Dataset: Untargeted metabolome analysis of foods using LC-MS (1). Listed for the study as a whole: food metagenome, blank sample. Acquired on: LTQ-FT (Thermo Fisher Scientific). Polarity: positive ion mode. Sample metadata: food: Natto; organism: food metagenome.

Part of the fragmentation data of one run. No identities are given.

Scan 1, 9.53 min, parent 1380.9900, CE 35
peak 1137.025 100

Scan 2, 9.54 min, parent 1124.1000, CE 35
peak 1116.560 100
peak 1057.734 13

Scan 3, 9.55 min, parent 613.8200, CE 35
peak 567.095 100
peak 590.411 67
peak 568.002 53
peak 499.441 42
peak 604.360 37
peak 596.634 28
peak 581.397 22
peak 578.512 19
peak 602.322 16
peak 543.446 15

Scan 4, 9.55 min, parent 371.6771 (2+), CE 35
peak 363.034 100
peak 353.623 5
peak 363.873 4
peak 348.409 3
peak 349.352 3

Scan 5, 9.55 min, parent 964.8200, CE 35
peak 928.542 100
peak 949.346 81
peak 547.291 81
peak 834.307 62
peak 933.502 57
peak 640.752 49
peak 641.871 49
peak 946.503 48
peak 900.227 30
peak 842.583 23

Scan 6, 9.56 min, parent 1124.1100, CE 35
peak 441.180 100
peak 606.624 93

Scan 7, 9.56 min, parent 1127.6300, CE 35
peak 1042.311 100
peak 760.547 91
peak 1105.137 55

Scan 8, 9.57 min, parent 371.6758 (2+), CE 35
peak 363.041 100
peak 363.799 9
peak 353.512 5
peak 354.365 5
peak 349.352 3
peak 359.579 3
peak 348.438 3
peak 156.024 3
peak 356.417 2

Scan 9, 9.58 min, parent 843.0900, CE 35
peak 827.710 100
peak 801.737 90
peak 600.155 43
peak 810.557 27
peak 658.937 27
peak 797.383 22
peak 666.491 14
peak 826.337 13
peak 729.161 10
peak 528.411 7

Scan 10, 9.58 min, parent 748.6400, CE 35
peak 730.413 100
peak 694.521 68
peak 702.318 36
peak 712.697 35
peak 703.309 32
peak 701.209 23
peak 684.445 17
peak 603.223 14
peak 740.044 14
peak 657.963 12

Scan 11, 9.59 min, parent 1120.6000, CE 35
peak 1065.693 100
peak 714.637 57
peak 567.393 55
peak 922.402 43
peak 965.027 22
peak 990.062 21

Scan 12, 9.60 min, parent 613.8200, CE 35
peak 567.008 100
peak 568.010 73
peak 590.471 25
peak 597.298 22
peak 585.308 21
peak 584.432 20
peak 591.308 20
peak 499.417 19
peak 598.403 19
peak 582.934 17

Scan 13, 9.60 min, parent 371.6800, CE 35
peak 363.013 100
peak 353.381 5
peak 349.407 4
peak 354.341 3
peak 348.426 3
peak 363.809 3
peak 156.133 2

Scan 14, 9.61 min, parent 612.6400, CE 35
peak 566.123 100
peak 567.027 76
peak 596.794 27
peak 589.137 25
peak 584.802 23
peak 602.949 22
peak 594.465 19
peak 595.209 14
peak 532.457 11
peak 364.178 11

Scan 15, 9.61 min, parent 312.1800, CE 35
peak 294.165 100
peak 175.067 43
peak 302.973 37
peak 288.834 23
peak 277.197 15
peak 306.074 13
peak 295.211 11
peak 271.118 10
peak 157.062 8
peak 303.783 7

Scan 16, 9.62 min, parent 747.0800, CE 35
peak 729.177 100
peak 711.278 97
peak 693.405 59
peak 701.093 55
peak 549.258 34
peak 531.407 33
peak 665.948 33
peak 723.515 25
peak 503.138 22
peak 738.487 19

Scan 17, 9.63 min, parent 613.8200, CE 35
peak 566.960 100
peak 567.974 86
peak 590.241 30
peak 596.419 28
peak 499.458 23
peak 595.324 19
peak 590.928 18
peak 584.542 16
peak 583.442 13
peak 597.495 13

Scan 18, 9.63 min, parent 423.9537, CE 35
peak 401.378 100
peak 402.210 59
peak 416.490 57
peak 409.150 51
peak 410.020 45
peak 383.951 23
peak 407.211 19
peak 406.387 15
peak 403.242 12
peak 378.443 10

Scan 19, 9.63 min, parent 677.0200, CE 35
peak 653.463 100
peak 630.255 69
peak 661.263 61
peak 654.669 57
peak 659.372 57
peak 631.350 55
peak 661.884 50
peak 658.494 50
peak 644.213 48
peak 668.480 48

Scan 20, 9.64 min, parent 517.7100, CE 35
peak 494.571 100
peak 500.148 80
peak 499.139 65
peak 506.339 28
peak 485.214 26
peak 496.045 24
peak 502.981 18
peak 486.576 17
peak 488.402 13
peak 471.384 13

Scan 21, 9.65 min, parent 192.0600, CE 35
peak 183.221 100
peak 156.002 47
peak 186.203 32
peak 110.026 14
peak 175.181 14
peak 173.938 14
peak 184.180 10
peak 129.056 10
peak 71.887 9
peak 171.055 8

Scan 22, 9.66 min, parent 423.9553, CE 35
peak 383.879 100
peak 401.908 54
peak 409.312 42
peak 416.297 31
peak 395.294 26
peak 401.222 24
peak 410.073 23
peak 406.369 19
peak 400.161 9
peak 404.198 7

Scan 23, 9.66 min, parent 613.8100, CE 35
peak 566.964 100
peak 567.948 83
peak 595.535 32
peak 591.025 31
peak 590.301 27
peak 596.460 26
peak 598.500 25
peak 604.311 25
peak 585.280 22
peak 499.415 19

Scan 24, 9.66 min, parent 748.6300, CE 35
peak 730.266 100
peak 731.505 62
peak 693.851 56
peak 712.524 42
peak 694.471 30
peak 540.300 28
peak 629.492 27
peak 588.453 25
peak 634.098 24
peak 316.173 23

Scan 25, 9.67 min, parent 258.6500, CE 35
peak 250.289 100
peak 236.021 10
peak 229.205 9
peak 252.193 7
peak 240.102 7
peak 237.060 6
peak 253.132 4
peak 254.140 4
peak 244.825 3
peak 185.918 3

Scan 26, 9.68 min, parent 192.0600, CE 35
peak 183.177 100
peak 185.877 88
peak 156.009 71
peak 183.852 48
peak 83.933 33
peak 128.986 32
peak 180.077 28
peak 147.095 27
peak 148.075 26
peak 178.179 23

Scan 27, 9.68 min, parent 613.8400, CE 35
peak 567.037 100
peak 567.906 96
peak 590.203 56
peak 597.911 56
peak 582.549 47
peak 468.093 32
peak 591.863 27
peak 499.341 25
peak 596.408 25
peak 595.352 23

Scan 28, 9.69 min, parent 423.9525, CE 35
peak 401.668 100
peak 415.490 96
peak 416.237 72
peak 410.243 62
peak 384.085 45
peak 383.461 40
peak 407.053 36
peak 405.986 27
peak 394.879 23
peak 409.306 21

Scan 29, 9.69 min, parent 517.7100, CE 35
peak 502.154 100
peak 494.809 62
peak 502.944 60
peak 505.563 49
peak 495.728 44
peak 508.882 38
peak 500.393 34
peak 508.207 31
peak 471.283 30
peak 499.180 30

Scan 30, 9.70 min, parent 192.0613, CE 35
peak 156.144 100
peak 182.974 82
peak 169.062 36
peak 173.806 27
peak 109.892 25
peak 71.936 20
peak 179.984 19
peak 83.992 18
peak 160.153 16
peak 161.106 13

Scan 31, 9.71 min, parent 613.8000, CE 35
peak 566.908 100
peak 567.884 67
peak 594.920 47
peak 590.479 43
peak 596.425 28
peak 499.148 23
peak 589.646 23
peak 581.303 21
peak 604.141 20
peak 591.180 20

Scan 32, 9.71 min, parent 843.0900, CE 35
peak 825.114 100
peak 803.592 91
peak 819.820 54
peak 822.263 54
peak 834.081 54
peak 761.731 49
peak 789.264 43
peak 697.479 38
peak 826.315 37
peak 807.543 36

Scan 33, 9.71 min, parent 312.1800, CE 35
peak 294.211 100
peak 175.063 47
peak 302.969 30
peak 288.942 29
peak 157.023 13
peak 305.868 13
peak 290.073 12
peak 270.993 11
peak 295.284 10
peak 277.280 9

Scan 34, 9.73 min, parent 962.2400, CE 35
peak 916.024 100
peak 938.658 47
peak 838.604 38
peak 274.251 23
peak 583.079 23
peak 910.757 18
peak 890.223 17
peak 848.393 16
peak 552.299 12
peak 945.179 11

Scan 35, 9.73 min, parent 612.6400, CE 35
peak 566.179 100
peak 567.127 48
peak 589.318 40
peak 594.334 29
peak 543.262 18
peak 603.289 18
peak 597.122 16
peak 582.499 12
peak 595.377 12
peak 584.440 11

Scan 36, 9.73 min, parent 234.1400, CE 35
peak 216.093 100
peak 129.078 51
peak 217.064 21
peak 198.122 14
peak 171.127 11
peak 227.859 6
peak 199.173 5
peak 84.012 4
peak 224.897 4
peak 210.805 3

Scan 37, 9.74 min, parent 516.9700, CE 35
peak 499.352 100
peak 493.547 73
peak 508.247 44
peak 498.470 36
peak 474.330 29
peak 500.286 27
peak 494.396 25
peak 360.309 25
peak 507.380 25
peak 471.049 24

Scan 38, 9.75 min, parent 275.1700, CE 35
peak 258.147 100
peak 257.167 51
peak 265.960 7
peak 239.146 5
peak 146.915 5
peak 129.057 4
peak 266.805 3
peak 253.756 3
peak 240.153 3
peak 269.291 2

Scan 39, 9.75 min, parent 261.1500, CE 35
peak 244.072 100
peak 225.973 99
peak 129.050 56
peak 243.154 52
peak 186.033 49
peak 251.940 27
peak 254.890 15
peak 245.920 13
peak 252.763 10
peak 147.005 9

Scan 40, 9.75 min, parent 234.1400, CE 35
peak 216.099 100
peak 128.992 46
peak 217.203 21
peak 198.120 14
peak 171.030 7
peak 199.164 6
peak 225.143 5
peak 83.887 4

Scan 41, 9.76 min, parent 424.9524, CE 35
peak 415.479 100
peak 401.792 49
peak 416.413 37
peak 401.052 29
peak 409.951 28
peak 409.160 28
peak 407.188 28
peak 406.310 24
peak 402.786 20
peak 412.989 11

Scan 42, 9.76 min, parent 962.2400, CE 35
peak 753.437 100
peak 672.696 79
peak 946.299 54
peak 944.284 41
peak 554.159 38
peak 860.055 26
peak 543.594 25
peak 908.558 22
peak 659.526 22
peak 899.346 16

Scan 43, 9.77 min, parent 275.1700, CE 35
peak 258.167 100
peak 257.148 49
peak 265.992 7
peak 146.960 6
peak 129.067 5
peak 269.195 4
peak 239.174 4
peak 240.231 4
peak 263.042 3

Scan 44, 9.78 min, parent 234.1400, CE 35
peak 216.103 100
peak 129.051 49
peak 217.106 21
peak 198.149 12
peak 171.131 10
peak 199.088 7
peak 83.909 5
peak 147.126 3
peak 228.259 2

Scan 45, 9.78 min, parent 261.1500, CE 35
peak 244.199 100
peak 226.067 88
peak 129.065 55
peak 243.177 48
peak 186.116 39
peak 225.254 11
peak 251.957 10
peak 146.981 9
peak 254.856 9
peak 209.057 7

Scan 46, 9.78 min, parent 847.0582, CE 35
peak 800.633 100
peak 831.229 98
peak 603.398 68
peak 832.037 63
peak 799.726 60
peak 765.285 48
peak 824.831 32
peak 829.222 31
peak 808.697 31
peak 700.689 29

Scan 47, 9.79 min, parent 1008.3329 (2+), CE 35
peak 1989.056 100
peak 1996.217 76
peak 1972.302 34
peak 1890.644 21
peak 1938.659 21
peak 1964.724 15
peak 1978.695 15
peak 1867.057 11
peak 1990.362 10
peak 1945.429 10

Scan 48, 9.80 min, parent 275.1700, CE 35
peak 258.129 100
peak 257.174 51
peak 146.979 7
peak 129.066 5
peak 239.161 5
peak 240.229 5
peak 269.257 3

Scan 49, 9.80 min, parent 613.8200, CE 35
peak 590.300 100
peak 567.306 93
peak 596.385 64
peak 595.224 50
peak 598.589 44
peak 499.281 36
peak 597.613 34
peak 605.234 23
peak 468.164 22
peak 599.401 19

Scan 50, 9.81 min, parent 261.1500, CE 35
peak 244.121 100
peak 226.051 84
peak 129.066 62
peak 243.081 50
peak 186.109 41
peak 251.845 19
peak 146.956 10
peak 255.018 9
peak 227.102 9
peak 224.971 7

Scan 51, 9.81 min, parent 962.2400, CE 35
peak 880.775 100
peak 845.160 98
peak 903.569 77
peak 931.900 65
peak 914.313 55
peak 509.717 52
peak 879.867 52
peak 907.339 44
peak 900.715 43
peak 853.227 34

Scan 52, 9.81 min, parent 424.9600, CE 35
peak 415.469 100
peak 402.023 87
peak 416.279 60
peak 409.887 58
peak 401.125 36
peak 406.384 35
peak 407.240 26
peak 417.044 18
peak 419.333 13
peak 418.079 12

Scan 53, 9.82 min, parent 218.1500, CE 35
peak 200.028 100
peak 128.984 58
peak 201.082 44
peak 208.914 11
peak 155.046 10
peak 146.998 8
peak 83.907 5
peak 212.097 4
peak 183.148 4

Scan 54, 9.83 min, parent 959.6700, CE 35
peak 751.940 100
peak 751.221 73
peak 941.800 52
peak 878.372 50
peak 670.370 37
peak 589.403 35
peak 742.501 25
peak 543.377 22
peak 936.561 22
peak 410.036 19

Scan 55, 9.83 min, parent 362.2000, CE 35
peak 344.237 100
peak 345.274 78
peak 216.109 61
peak 338.858 55
peak 353.362 51
peak 234.062 46
peak 309.140 27
peak 147.076 25
peak 129.044 15
peak 347.268 15

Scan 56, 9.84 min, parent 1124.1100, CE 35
peak 987.565 100
peak 832.705 99
peak 704.935 54
peak 722.582 50
peak 309.704 31
peak 1041.704 26
peak 884.955 21
peak 938.313 21
peak 1009.602 16

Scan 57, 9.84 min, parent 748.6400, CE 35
peak 694.383 100
peak 712.387 75
peak 730.411 72
peak 532.366 34
peak 702.367 14
peak 550.382 13
peak 739.507 11
peak 316.249 11
peak 667.435 11
peak 464.430 9

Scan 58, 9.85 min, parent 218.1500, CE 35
peak 200.068 100
peak 129.022 59
peak 201.085 39
peak 208.886 11
peak 147.076 8
peak 155.076 7
peak 83.960 6
peak 183.224 4

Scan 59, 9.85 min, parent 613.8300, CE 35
peak 590.433 100
peak 596.279 93
peak 567.099 58
peak 595.130 53
peak 598.251 42
peak 597.323 39
peak 499.273 39
peak 605.132 35
peak 468.332 32
peak 568.060 28

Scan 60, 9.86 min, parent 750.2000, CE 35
peak 713.538 100
peak 695.440 79
peak 731.511 73
peak 726.935 62
peak 732.353 61
peak 696.142 59
peak 611.247 51
peak 593.513 49
peak 718.579 46
peak 557.785 45

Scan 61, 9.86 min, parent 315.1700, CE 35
peak 289.260 100
peak 307.310 71
peak 226.123 22
peak 290.256 19
peak 300.071 14
peak 129.040 13
peak 296.247 10
peak 209.073 10
peak 251.150 10
peak 298.339 9

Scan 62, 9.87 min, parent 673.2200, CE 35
peak 654.474 100
peak 626.941 68
peak 655.457 62
peak 651.369 35
peak 658.153 34
peak 656.604 29
peak 650.570 29
peak 556.014 27
peak 544.111 25
peak 629.480 23

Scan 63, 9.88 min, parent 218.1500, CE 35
peak 200.066 100
peak 128.991 53
peak 201.044 45
peak 155.016 10
peak 208.891 9
peak 83.949 8
peak 147.032 7
peak 183.157 6

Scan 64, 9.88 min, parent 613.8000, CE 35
peak 596.366 100
peak 567.247 75
peak 595.296 52
peak 590.545 51
peak 499.401 49
peak 568.399 37
peak 605.150 33
peak 597.498 31
peak 599.404 31
peak 451.445 27

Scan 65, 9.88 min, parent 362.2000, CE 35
peak 344.175 100
peak 345.302 67
peak 216.042 64
peak 352.819 49
peak 234.061 41
peak 338.879 33
peak 147.010 23
peak 309.186 20
peak 327.241 18
peak 129.046 16

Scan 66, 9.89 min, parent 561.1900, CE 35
peak 551.832 100
peak 543.396 97
peak 544.453 96
peak 374.381 81
peak 537.757 76
peak 542.310 73
peak 545.581 66
peak 538.576 46
peak 414.375 44
peak 516.180 42

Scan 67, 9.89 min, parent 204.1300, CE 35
peak 186.084 100
peak 128.989 69
peak 187.055 63
peak 194.800 10
peak 141.050 8
peak 84.014 7
peak 169.000 5

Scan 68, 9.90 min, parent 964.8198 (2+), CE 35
peak 883.831 100
peak 802.885 87
peak 721.799 84
peak 1853.951 63
peak 640.853 49
peak 1914.849 33
peak 1818.303 14
peak 1853.192 14
peak 559.847 14
peak 478.671 11

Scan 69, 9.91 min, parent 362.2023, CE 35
peak 344.211 100
peak 345.204 92
peak 216.067 57
peak 234.045 50
peak 338.679 32
peak 147.000 24
peak 129.155 21
peak 309.258 20
peak 327.140 15
peak 355.769 15

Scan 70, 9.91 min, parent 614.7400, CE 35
peak 597.382 100
peak 596.319 61
peak 469.323 50
peak 568.200 40
peak 499.454 39
peak 598.745 37
peak 591.158 34
peak 468.264 27
peak 497.567 26
peak 498.794 25

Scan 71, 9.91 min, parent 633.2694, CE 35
peak 615.333 100
peak 579.284 89
peak 597.291 65
peak 417.363 28
peak 614.560 12
peak 471.426 8
peak 453.280 8
peak 553.372 7
peak 609.605 6
peak 435.322 6

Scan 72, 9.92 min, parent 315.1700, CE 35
peak 289.163 100
peak 307.266 46
peak 226.171 21
peak 291.921 12
peak 251.214 11
peak 292.906 11
peak 129.041 10
peak 290.078 6
peak 298.353 5
peak 271.066 4

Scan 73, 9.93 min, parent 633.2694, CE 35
peak 615.249 100
peak 579.303 67
peak 597.277 54
peak 417.308 21
peak 553.246 8
peak 471.256 7
peak 453.300 6
peak 609.637 5
peak 435.214 4
peak 255.147 4

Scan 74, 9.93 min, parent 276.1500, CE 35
peak 258.166 100
peak 259.143 30
peak 257.270 14
peak 240.195 10
peak 147.041 7
peak 128.952 6
peak 252.893 3
peak 253.881 2
peak 130.049 2

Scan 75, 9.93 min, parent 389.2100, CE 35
peak 372.267 100
peak 371.198 75
peak 261.078 69
peak 380.064 42
peak 380.980 33
peak 354.236 23
peak 243.141 23
peak 244.084 23
peak 226.063 20
peak 374.340 12

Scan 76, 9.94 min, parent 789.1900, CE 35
peak 753.389 100
peak 771.548 55
peak 735.302 43
peak 772.583 31
peak 627.376 29
peak 770.747 28
peak 754.469 21
peak 679.737 19
peak 345.211 18
peak 672.239 18

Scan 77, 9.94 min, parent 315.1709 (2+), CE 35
peak 306.845 100
peak 501.369 42
peak 289.172 28
peak 305.996 24
peak 341.230 17
peak 404.396 11
peak 502.370 7
peak 226.097 7
peak 323.247 5
peak 324.309 5

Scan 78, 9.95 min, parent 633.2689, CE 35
peak 615.282 100
peak 579.272 64
peak 597.392 49
peak 417.347 18
peak 453.268 7
peak 471.292 6
peak 435.234 6
peak 553.330 5
peak 609.939 5
peak 255.213 5

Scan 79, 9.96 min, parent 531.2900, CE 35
peak 513.368 100
peak 514.386 98
peak 495.273 10
peak 512.407 7
peak 496.319 6
peak 522.133 6
peak 385.207 5
peak 297.205 4
peak 507.972 4
peak 275.264 4

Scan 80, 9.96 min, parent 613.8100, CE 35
peak 596.304 100
peak 595.278 42
peak 597.324 42
peak 499.374 37
peak 468.375 28
peak 512.361 19
peak 604.432 19
peak 577.136 15
peak 579.272 15
peak 412.447 14

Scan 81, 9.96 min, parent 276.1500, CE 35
peak 258.153 100
peak 259.151 26
peak 257.303 9
peak 240.202 7
peak 128.973 7
peak 147.073 6
peak 130.014 2

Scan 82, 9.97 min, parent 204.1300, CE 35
peak 186.066 100
peak 128.988 62
peak 187.013 53
peak 141.023 7
peak 169.149 6
peak 83.928 6
peak 168.001 2

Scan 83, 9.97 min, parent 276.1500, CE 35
peak 258.148 100
peak 259.155 26
peak 257.171 9
peak 240.203 8
peak 129.072 7
peak 146.960 6
peak 130.012 3

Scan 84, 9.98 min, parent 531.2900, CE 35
peak 514.388 100
peak 513.416 97
peak 512.624 10
peak 495.388 6
peak 496.401 3
peak 385.281 3
peak 522.315 3
peak 297.272 2
peak 275.289 2
peak 508.439 2

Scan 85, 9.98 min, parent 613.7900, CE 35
peak 596.348 100
peak 595.312 50
peak 499.459 43
peak 597.407 37
peak 468.379 25
peak 496.921 24
peak 605.140 17
peak 591.244 14
peak 486.339 12
peak 604.135 12

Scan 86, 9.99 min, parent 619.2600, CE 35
peak 601.356 100
peak 583.197 97
peak 600.578 26
peak 565.294 23
peak 547.237 19
peak 421.257 19
peak 385.157 18
peak 457.229 18
peak 439.409 9
peak 539.383 8

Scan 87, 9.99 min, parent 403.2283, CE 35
peak 386.283 100
peak 385.278 93
peak 257.193 15
peak 258.187 12
peak 368.316 12
peak 393.707 9
peak 394.480 9
peak 275.217 8
peak 239.200 8
peak 240.130 7

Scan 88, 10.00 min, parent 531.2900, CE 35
peak 513.325 100
peak 514.344 93
peak 495.306 6
peak 496.362 5
peak 385.320 3
peak 297.187 2
peak 275.230 2

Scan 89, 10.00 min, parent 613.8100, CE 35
peak 596.343 100
peak 595.458 39
peak 499.246 32
peak 597.503 26
peak 468.312 25
peak 577.451 11
peak 497.744 11
peak 511.825 10
peak 579.517 9
peak 578.369 7

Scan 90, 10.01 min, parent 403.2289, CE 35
peak 386.275 100
peak 385.314 92
peak 257.151 18
peak 394.100 11
peak 258.087 9
peak 240.095 8
peak 275.170 8
peak 368.335 7
peak 271.219 5
peak 289.223 4

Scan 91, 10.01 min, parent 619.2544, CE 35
peak 601.310 100
peak 583.302 81
peak 385.299 22
peak 547.288 18
peak 565.259 18
peak 600.586 17
peak 421.247 17
peak 457.332 13
peak 439.274 8
peak 403.204 8

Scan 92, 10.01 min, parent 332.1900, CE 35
peak 315.235 100
peak 314.123 82
peak 322.833 65
peak 297.190 34
peak 147.053 26
peak 186.036 16
peak 129.007 14
peak 308.764 12
peak 296.342 12
peak 323.827 7

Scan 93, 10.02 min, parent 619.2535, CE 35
peak 583.274 100
peak 601.405 98
peak 421.204 23
peak 385.296 19
peak 565.222 19
peak 457.352 17
peak 547.286 17
peak 600.599 14
peak 403.267 11
peak 439.335 9

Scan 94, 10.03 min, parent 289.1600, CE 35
peak 272.141 100
peak 279.983 7
peak 147.085 4
peak 254.065 3
peak 156.976 2
peak 255.096 2

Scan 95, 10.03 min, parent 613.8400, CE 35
peak 596.367 100
peak 595.364 49
peak 499.294 32
peak 597.388 28
peak 468.249 21
peak 578.480 8
peak 579.414 8
peak 604.359 5
peak 486.456 5
peak 412.411 5

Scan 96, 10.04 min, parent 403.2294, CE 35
peak 386.287 100
peak 258.174 52
peak 387.251 49
peak 240.125 38
peak 385.333 22
peak 276.228 12
peak 241.082 10
peak 275.327 7
peak 394.752 6
peak 368.309 6

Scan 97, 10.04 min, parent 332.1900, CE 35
peak 315.285 100
peak 314.243 78
peak 322.705 47
peak 297.172 33
peak 323.333 33
peak 147.075 19
peak 186.045 17
peak 313.253 11
peak 129.109 9
peak 296.200 9

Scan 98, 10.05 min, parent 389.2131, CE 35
peak 372.269 100
peak 373.311 37
peak 319.214 25
peak 261.148 23
peak 371.184 20
peak 355.183 19
peak 244.098 15
peak 354.234 15
peak 190.056 14
peak 226.069 12

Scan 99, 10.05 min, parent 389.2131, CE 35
peak 372.224 100
peak 261.156 82
peak 371.259 78
peak 243.039 29
peak 354.359 29
peak 244.119 25
peak 380.004 22
peak 226.130 20
peak 380.852 14
peak 204.131 12

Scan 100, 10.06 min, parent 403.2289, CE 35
peak 386.312 100
peak 258.116 50
peak 387.253 44
peak 240.113 36
peak 385.372 30
peak 276.167 13
peak 257.296 9
peak 368.172 8
peak 241.076 7
peak 223.168 6

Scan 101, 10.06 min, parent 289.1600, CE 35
peak 272.162 100
peak 271.340 7
peak 279.988 5
peak 147.113 5
peak 254.151 3
peak 255.215 2

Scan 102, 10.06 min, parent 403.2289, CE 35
peak 386.356 100
peak 385.255 84
peak 257.133 15
peak 258.182 10
peak 240.130 8
peak 393.962 8
peak 368.306 6
peak 271.214 6
peak 275.211 5
peak 289.323 5

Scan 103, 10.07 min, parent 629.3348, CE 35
peak 611.425 100
peak 404.278 74
peak 289.268 68
peak 612.540 42
peak 387.374 16
peak 272.250 11
peak 594.457 9
peak 473.263 9
peak 412.279 9
peak 610.482 8

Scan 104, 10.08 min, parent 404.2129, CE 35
peak 386.303 100
peak 258.106 53
peak 387.292 43
peak 240.047 38
peak 385.337 31
peak 276.209 12
peak 241.080 10
peak 257.319 10
peak 368.222 7
peak 222.174 5

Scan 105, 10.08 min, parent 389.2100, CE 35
peak 372.335 100
peak 261.097 69
peak 371.345 63
peak 354.249 34
peak 225.947 29
peak 243.078 28
peak 244.101 22
peak 380.673 16
peak 370.719 14
peak 204.183 13

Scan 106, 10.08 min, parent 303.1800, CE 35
peak 286.145 100
peak 285.191 34
peak 293.893 21
peak 267.152 16
peak 157.081 13
peak 244.144 10
peak 268.231 9
peak 269.177 6
peak 175.091 6
peak 294.889 3

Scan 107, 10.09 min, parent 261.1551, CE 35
peak 245.164 100
peak 244.107 70
peak 227.126 28
peak 128.988 26
peak 226.067 15
peak 175.119 13
peak 130.062 11
peak 232.207 10
peak 157.034 10
peak 203.119 9

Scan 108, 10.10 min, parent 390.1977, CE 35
peak 372.218 100
peak 319.139 35
peak 373.322 29
peak 190.057 25
peak 355.288 23
peak 371.407 14
peak 261.113 11
peak 172.026 11
peak 244.080 11
peak 354.151 10

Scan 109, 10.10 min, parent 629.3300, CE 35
peak 611.466 100
peak 404.295 92
peak 289.260 75
peak 612.497 43
peak 387.262 24
peak 412.299 18
peak 272.257 17
peak 610.839 16
peak 594.370 11
peak 473.283 10

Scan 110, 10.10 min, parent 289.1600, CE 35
peak 272.151 100
peak 271.254 6
peak 255.164 4
peak 147.084 3
peak 254.192 3
peak 279.921 3
peak 175.057 3
peak 280.746 2

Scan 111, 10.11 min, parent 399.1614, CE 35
peak 267.128 100
peak 363.227 44
peak 382.255 34
peak 381.260 31
peak 249.090 31
peak 244.121 28
peak 389.987 9
peak 262.075 8
peak 285.223 6
peak 364.263 6

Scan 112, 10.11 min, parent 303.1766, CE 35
peak 286.128 100
peak 285.183 31
peak 293.841 19
peak 267.184 19
peak 157.008 13
peak 244.135 8
peak 268.138 7
peak 269.166 7
peak 175.150 5
peak 140.106 3

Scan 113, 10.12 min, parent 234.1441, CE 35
peak 216.091 100
peak 128.967 50
peak 217.117 20
peak 198.082 14
peak 171.092 10
peak 199.064 7
peak 84.011 5
peak 147.065 4
peak 228.134 2

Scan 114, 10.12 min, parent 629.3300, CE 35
peak 611.452 100
peak 404.274 86
peak 289.239 83
peak 612.537 43
peak 387.245 22
peak 412.180 15
peak 610.822 15
peak 272.256 14
peak 593.521 11
peak 473.342 9

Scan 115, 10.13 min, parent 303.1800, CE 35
peak 286.181 100
peak 285.142 29
peak 267.152 15
peak 293.895 13
peak 157.080 10
peak 269.205 8
peak 268.163 8
peak 244.139 7
peak 175.120 6
peak 158.132 2

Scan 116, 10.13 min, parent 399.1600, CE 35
peak 267.090 100
peak 363.172 34
peak 382.215 27
peak 249.178 26
peak 381.299 22
peak 244.100 20
peak 262.171 6
peak 285.138 5
peak 390.374 5
peak 364.275 4

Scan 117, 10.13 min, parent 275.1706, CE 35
peak 258.114 100
peak 259.141 23
peak 128.998 9
peak 240.169 8
peak 147.069 5

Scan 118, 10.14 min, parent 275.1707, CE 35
peak 258.165 100
peak 257.260 58
peak 147.030 14
peak 128.985 12
peak 240.151 6
peak 239.155 5
peak 130.041 3
